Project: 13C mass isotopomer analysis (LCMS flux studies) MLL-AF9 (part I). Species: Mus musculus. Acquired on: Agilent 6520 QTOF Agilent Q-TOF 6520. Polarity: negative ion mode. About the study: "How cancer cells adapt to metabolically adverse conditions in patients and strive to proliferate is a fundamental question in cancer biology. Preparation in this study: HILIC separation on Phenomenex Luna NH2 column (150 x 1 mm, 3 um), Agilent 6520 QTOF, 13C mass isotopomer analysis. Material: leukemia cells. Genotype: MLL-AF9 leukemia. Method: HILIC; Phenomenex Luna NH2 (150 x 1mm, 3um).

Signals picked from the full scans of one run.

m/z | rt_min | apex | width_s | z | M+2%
680.492 | 28.57 | 1.2e3 | 9 | - | -
801.548 | 28.59 | 4.7e3 | 28 | - | -
652.139 | 28.59 | 2.2e3 | 43 | - | -
795.185 | 28.59 | 1.6e3 | 56 | - | -
248.042 | 28.59 | 1.5e3 | 29 | - | -
689.495 | 28.59 | 1.3e3 | 54 | - | -
861.224 | 28.61 | 3.7e3 | 25 | 1 | 81
753.473 | 28.61 | 1.4e3 | 24 | - | -
805.987 | 28.62 | 3.3e3 | 4 | - | -
567.211 | 28.62 | 2.0e3 | 45 | - | -
232.923 | 28.62 | 1.5e3 | 54 | - | -
871.687 | 28.62 | 1.3e3 | 67 | - | -
909.141 | 28.64 | 4.0e3 | 38 | 1 | 40
775.538 | 28.64 | 3.7e3 | 77 | - | -
487.275 | 28.64 | 1.4e3 | 62 | - | -
543.102 | 28.64 | 1.4e3 | 35 | - | -
306.074 | 28.64 | 1.4e3 | 54 | - | -
651.138 | 28.66 | 4.4e3 | 43 | - | -
617.151 | 28.66 | 2.3e3 | 21 | 1 | -
849.636 | 28.66 | 2.1e3 | 37 | - | -
804.562 | 28.66 | 1.7e3 | 58 | - | -
371.242 | 28.66 | 1.6e3 | 17 | - | -
227.200 | 28.66 | 1.4e3 | 89 | - | -
260.918 | 28.66 | 1.2e3 | 99 | - | -
765.533 | 28.67 | 1.9e3 | 69 | - | -
650.138 | 28.69 | 4.4e3 | 48 | - | -
457.249 | 28.69 | 1.8e3 | 27 | - | -
931.491 | 28.69 | 1.5e3 | 29 | - | -
815.558 | 28.69 | 1.4e3 | 45 | - | -
407.154 | 28.69 | 1.4e3 | 39 | - | -
503.266 | 28.69 | 1.3e3 | 18 | - | -
787.218 | 28.69 | 1.2e3 | 39 | - | -
261.055 | 28.71 | 1.9e3 | 172 | - | -
802.559 | 28.71 | 1.6e3 | 49 | - | -
706.496 | 28.71 | 1.4e3 | 75 | - | -
370.242 | 28.72 | 5.3e3 | 47 | - | -
774.531 | 28.72 | 4.1e3 | 47 | - | -
913.243 | 28.72 | 3.6e3 | 66 | 1 | -
171.137 | 28.72 | 2.1e3 | 130 | - | -
329.093 | 28.72 | 1.6e3 | 14 | - | -
271.100 | 28.74 | 1.9e3 | 16 | - | -
862.571 | 28.74 | 1.6e3 | 24 | - | -
931.993 | 28.74 | 1.5e3 | 23 | - | -
619.147 | 28.74 | 1.4e3 | 24 | 1 | -
807.237 | 28.74 | 1.3e3 | 36 | 1 | -
593.406 | 28.74 | 1.3e3 | 59 | - | -
345.085 | 28.76 | 3.5e3 | 49 | - | -
593.130 | 28.76 | 1.8e3 | 124 | - | -
623.085 | 28.76 | 1.2e3 | 51 | - | -
249.974 | 28.77 | 1.6e3 | 159 | - | -
719.218 | 28.79 | 5.2e3 | 28 | 1 | -
347.088 | 28.79 | 1.7e3 | 124 | - | -
737.197 | 28.79 | 1.4e3 | 10 | - | -
580.512 | 28.79 | 1.4e3 | 50 | - | -
932.491 | 28.79 | 1.3e3 | 33 | - | -
831.438 | 28.79 | 1.3e3 | 17 | - | -
722.201 | 28.81 | 2.0e3 | 23 | - | -
331.102 | 28.81 | 1.9e3 | 74 | - | -
751.471 | 28.81 | 1.7e3 | 17 | - | -
328.032 | 28.81 | 1.4e3 | 42 | - | -
667.179 | 28.82 | 2.1e3 | 27 | 1 | -
650.475 | 28.82 | 2.0e3 | 127 | - | -
653.110 | 28.82 | 1.6e3 | 10 | - | -
752.532 | 28.82 | 1.3e3 | 16 | - | -
830.951 | 28.84 | 1.4e3 | 42 | - | -
681.498 | 28.86 | 1.7e3 | 46 | 1 | -
312.909 | 28.86 | 1.5e3 | 17 | - | -
723.195 | 28.87 | 1.7e3 | 25 | - | -
274.050 | 28.89 | 2.3e3 | 88 | - | -
773.542 | 28.89 | 1.8e3 | 58 | - | -
829.952 | 28.89 | 1.6e3 | 38 | - | -
635.479 | 28.91 | 1.3e3 | 6 | - | -
312.170 | 28.91 | 1.3e3 | 51 | - | -
276.931 | 28.91 | 1.2e3 | 76 | - | -
746.534 | 28.92 | 2.9e3 | 19 | - | -
779.516 | 28.92 | 1.2e3 | 31 | - | -
479.171 | 28.92 | 1.2e3 | 20 | - | -
770.549 | 28.94 | 4.4e3 | 301 | - | -
326.034 | 28.94 | 3.3e3 | 187 | - | -
772.540 | 28.94 | 3.2e3 | 65 | - | -
447.229 | 28.94 | 1.2e3 | 33 | - | -
591.401 | 28.97 | 4.3e3 | 70 | - | -
912.257 | 28.97 | 1.9e3 | 16 | - | -
922.192 | 28.97 | 1.3e3 | 58 | - | -
805.568 | 28.97 | 1.2e3 | 15 | - | -
704.520 | 28.97 | 1.2e3 | 71 | - | -
673.250 | 28.99 | 3.3e3 | 23 | 1 | -
504.097 | 28.99 | 2.4e3 | 162 | - | -
774.168 | 28.99 | 2.3e3 | 18 | - | -
651.477 | 28.99 | 1.4e3 | 126 | - | -
780.501 | 28.99 | 1.3e3 | 21 | - | -
618.428 | 29.01 | 2.1e3 | 22 | - | -
330.080 | 29.01 | 1.8e3 | 126 | - | -
332.915 | 29.01 | 1.4e3 | 82 | - | -
751.464 | 29.02 | 1.5e3 | 17 | - | -
1047.212 | 29.02 | 1.4e3 | 68 | 1 | -
1045.209 | 29.02 | 1.3e3 | 66 | - | -
702.516 | 29.04 | 5.2e3 | 315 | - | -
417.320 | 29.04 | 4.8e3 | 20 | 1 | -
578.503 | 29.04 | 4.1e3 | 142 | - | -
605.453 | 29.04 | 3.3e3 | 207 | - | -
771.537 | 29.04 | 2.1e3 | 99 | - | -
396.277 | 29.04 | 1.4e3 | 26 | - | -
195.033 | 29.04 | 1.2e3 | 15 | - | -
681.492 | 29.06 | 2.1e3 | 18 | - | -
915.243 | 29.06 | 2.0e3 | 71 | - | -
592.403 | 29.06 | 1.7e3 | 76 | - | -
765.545 | 29.06 | 1.6e3 | 51 | - | -
271.100 | 29.07 | 1.9e3 | 24 | - | -
259.920 | 29.07 | 1.8e3 | 62 | - | -
329.091 | 29.07 | 1.8e3 | 122 | - | -
525.136 | 29.07 | 1.3e3 | 9 | - | -
389.120 | 29.07 | 1.3e3 | 25 | - | -
395.274 | 29.09 | 5.5e3 | 22 | - | -
1029.195 | 29.09 | 5.1e3 | 50 | - | -
660.511 | 29.09 | 2.4e3 | 89 | - | -
793.574 | 29.09 | 2.1e3 | 65 | - | -
753.483 | 29.09 | 1.2e3 | 16 | - | -
855.277 | 29.11 | 3.8e3 | 34 | 1 | -
705.494 | 29.11 | 2.6e3 | 105 | - | -
921.191 | 29.11 | 2.1e3 | 49 | - | -
718.534 | 29.11 | 1.4e3 | 46 | - | -
345.088 | 29.12 | 3.4e3 | 15 | - | -
679.489 | 29.12 | 2.6e3 | 145 | - | -
1031.196 | 29.12 | 1.9e3 | 43 | - | -
915.569 | 29.12 | 1.9e3 | 30 | - | -
685.515 | 29.12 | 1.4e3 | 34 | - | -
687.519 | 29.12 | 1.3e3 | 55 | - | -
726.509 | 29.12 | 1.2e3 | 25 | - | -
649.471 | 29.14 | 4.9e3 | 137 | - | -
676.497 | 29.14 | 4.9e3 | 241 | - | -
606.457 | 29.14 | 1.8e3 | 46 | - | -
973.220 | 29.14 | 1.3e3 | 64 | - | -
770.195 | 29.17 | 3.3e3 | 56 | - | -
1030.196 | 29.17 | 2.9e3 | 54 | - | -
826.554 | 29.17 | 1.3e3 | 44 | - | -
677.503 | 29.19 | 3.7e3 | 174 | - | -
565.227 | 29.19 | 1.6e3 | 91 | - | -
935.249 | 29.21 | 1.4e3 | 26 | - | -
1027.196 | 29.22 | 5.6e3 | 55 | 1 | -
972.227 | 29.22 | 2.1e3 | 45 | - | -
983.278 | 29.22 | 1.6e3 | 32 | - | -
814.561 | 29.22 | 1.3e3 | 14 | - | -
775.154 | 29.24 | 2.0e3 | 104 | - | -
923.190 | 29.24 | 1.6e3 | 54 | - | -
780.486 | 29.24 | 1.4e3 | 26 | - | -
248.045 | 29.24 | 1.2e3 | 19 | - | -
771.199 | 29.26 | 4.7e3 | 55 | - | -
678.481 | 29.29 | 3.9e3 | 136 | - | -
971.228 | 29.31 | 5.0e3 | 46 | - | -
769.534 | 29.31 | 4.4e3 | 154 | - | -
772.202 | 29.31 | 2.6e3 | 40 | - | -
922.199 | 29.31 | 1.3e3 | 11 | - | -
981.277 | 29.32 | 1.7e3 | 37 | 1 | -
400.050 | 29.32 | 1.4e3 | 11 | - | -
662.519 | 29.34 | 1.7e3 | 63 | - | -
804.571 | 29.34 | 1.5e3 | 25 | - | -
981.160 | 29.34 | 1.3e3 | 33 | - | -
769.193 | 29.36 | 4.8e3 | 56 | - | -
773.182 | 29.36 | 3.0e3 | 13 | - | -
746.543 | 29.36 | 1.4e3 | 16 | - | -
561.316 | 29.36 | 1.3e3 | 38 | - | -
840.563 | 29.37 | 3.7e3 | 37 | - | -
445.232 | 29.37 | 2.4e3 | 63 | - | -
601.514 | 29.37 | 1.3e3 | 32 | - | -
680.484 | 29.41 | 2.3e3 | 50 | - | -
467.136 | 29.41 | 1.3e3 | 12 | - | -
653.095 | 29.41 | 1.2e3 | 39 | - | -
248.041 | 29.42 | 1.3e3 | 14 | - | -
289.059 | 29.47 | 2.4e3 | 31 | - | -
738.211 | 29.47 | 1.6e3 | 56 | - | -
907.274 | 29.47 | 1.4e3 | 48 | - | -
603.297 | 29.51 | 1.7e3 | 34 | - | -
359.116 | 29.52 | 1.7e3 | 62 | - | -
981.147 | 29.52 | 1.3e3 | 30 | - | -
737.209 | 29.54 | 2.8e3 | 55 | - | -
786.245 | 29.54 | 1.6e3 | 40 | - | -
579.508 | 29.54 | 1.4e3 | 101 | - | -
753.480 | 29.54 | 1.4e3 | 12 | - | -
739.205 | 29.56 | 1.7e3 | 53 | - | -
783.246 | 29.57 | 4.3e3 | 45 | 1 | -
780.476 | 29.61 | 1.5e3 | 7 | - | -
921.525 | 29.62 | 1.7e3 | 34 | - | -
359.116 | 29.62 | 1.4e3 | 101 | - | -
504.103 | 29.62 | 1.3e3 | 9 | - | -
525.139 | 29.64 | 1.3e3 | 34 | - | -
852.509 | 29.64 | 1.2e3 | 80 | - | -
580.513 | 29.66 | 1.7e3 | 101 | - | -
59.014 | 29.67 | 3.9e3 | 92 | - | -
785.245 | 29.67 | 3.0e3 | 56 | - | -
643.433 | 29.69 | 3.0e3 | 151 | - | -
265.147 | 29.69 | 1.9e3 | 106 | - | -
271.096 | 29.69 | 1.8e3 | 9 | - | -
227.200 | 29.69 | 1.3e3 | 21 | - | -
329.286 | 29.71 | 1.2e3 | 69 | - | -
366.267 | 29.72 | 1.9e3 | 20 | - | -
846.642 | 29.76 | 2.6e3 | 77 | - | -
780.478 | 29.76 | 1.3e3 | 10 | - | -
195.808 | 29.77 | 1.3e3 | 9 | - | -
391.295 | 29.79 | 3.7e3 | 20 | - | -
